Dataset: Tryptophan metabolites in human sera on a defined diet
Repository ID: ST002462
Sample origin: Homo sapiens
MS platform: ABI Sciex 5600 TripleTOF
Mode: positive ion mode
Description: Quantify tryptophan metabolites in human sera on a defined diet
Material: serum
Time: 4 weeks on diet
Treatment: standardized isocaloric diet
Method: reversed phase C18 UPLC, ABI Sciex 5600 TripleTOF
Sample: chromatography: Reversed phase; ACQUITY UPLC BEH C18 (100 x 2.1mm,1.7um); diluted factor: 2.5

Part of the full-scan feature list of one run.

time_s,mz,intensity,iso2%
184,53.942,3.7e1,-
184,138.001,3.5e1,-
186,84.087,2.9e2,-
186,102.100,2.4e2,-
186,157.114,1.3e2,-
186,167.089,1.0e2,-
186,121.075,8.9e1,-
186,191.956,7.8e1,-
186,209.109,7.0e1,-
186,270.310,6.7e1,-
186,172.111,4.3e1,-
189,200.093,8.5e1,-
189,336.168,4.8e1,-
191,303.920,8.6e1,-
191,208.120,5.4e1,-
193,153.068,6.9e1,-
193,158.169,5.5e1,-
193,257.277,4.2e1,-
193,135.092,4.1e1,-
196,158.097,1.7e2,-
196,180.083,1.0e2,-
198,137.073,1.4e2,-
203,341.132,3.3e2,-
203,225.281,3.1e2,-
203,465.501,3.1e2,-
203,279.123,3.0e2,-
203,175.994,2.6e2,-
203,371.142,2.5e2,-
203,371.358,2.4e2,-
203,96.051,2.2e2,-
203,161.027,2.0e2,-
203,129.065,1.8e2,-
203,193.142,1.7e2,-
203,239.116,1.7e2,-
203,172.994,1.6e2,-
203,217.881,1.6e2,-
203,157.099,1.5e2,-
203,262.888,1.5e2,-
203,384.341,1.4e2,-
203,102.021,1.3e2,-
203,369.361,1.2e2,-
203,160.979,1.2e2,-
203,358.242,1.2e2,-
203,159.130,1.2e2,-
203,261.169,1.1e2,-
203,152.083,1.1e2,-
203,174.093,1.0e2,-
203,161.979,9.1e1,-
203,282.310,8.5e1,-
203,109.074,8.5e1,-
203,243.911,7.9e1,-
203,148.052,7.4e1,-
203,111.126,6.4e1,-
203,121.038,5.6e1,-
203,135.938,4.7e1,-
203,130.084,4.6e1,-
203,99.088,4.0e1,-
205,125.071,4.0e1,-
207,158.134,2.2e2,-
207,351.344,1.8e2,-
207,170.098,1.7e2,-
207,225.980,1.7e2,-
207,234.007,1.5e2,-
207,166.103,1.5e2,-
207,171.015,1.1e2,-
207,155.122,1.1e2,-
207,218.952,9.6e1,-
207,209.963,8.2e1,-
207,150.090,7.7e1,-
207,151.091,7.2e1,-
207,199.191,7.0e1,-
207,206.108,5.8e1,-
207,102.063,4.8e1,-
207,185.005,4.6e1,-
207,111.971,4.5e1,-
207,154.066,3.4e1,-
209,169.112,2.2e2,-
214,123.092,6.5e1,-
214,79.005,4.7e1,-
214,56.015,4.1e1,-
214,215.994,3.9e1,-
216,353.358,3.2e2,-
216,122.106,2.6e2,-
216,231.203,2.5e2,-
216,135.957,2.2e2,-
216,194.101,2.0e2,-
216,140.082,2.0e2,-
216,118.132,1.9e2,-
216,154.101,1.9e2,-
216,141.083,1.9e2,-
216,170.135,1.8e2,-
216,153.141,1.8e2,-
216,215.110,1.5e2,-
216,139.052,1.4e2,-
216,275.918,1.4e2,-
216,146.945,1.3e2,-
216,129.983,1.3e2,-
216,113.071,1.2e2,-
216,101.067,1.2e2,-
216,104.017,1.1e2,-
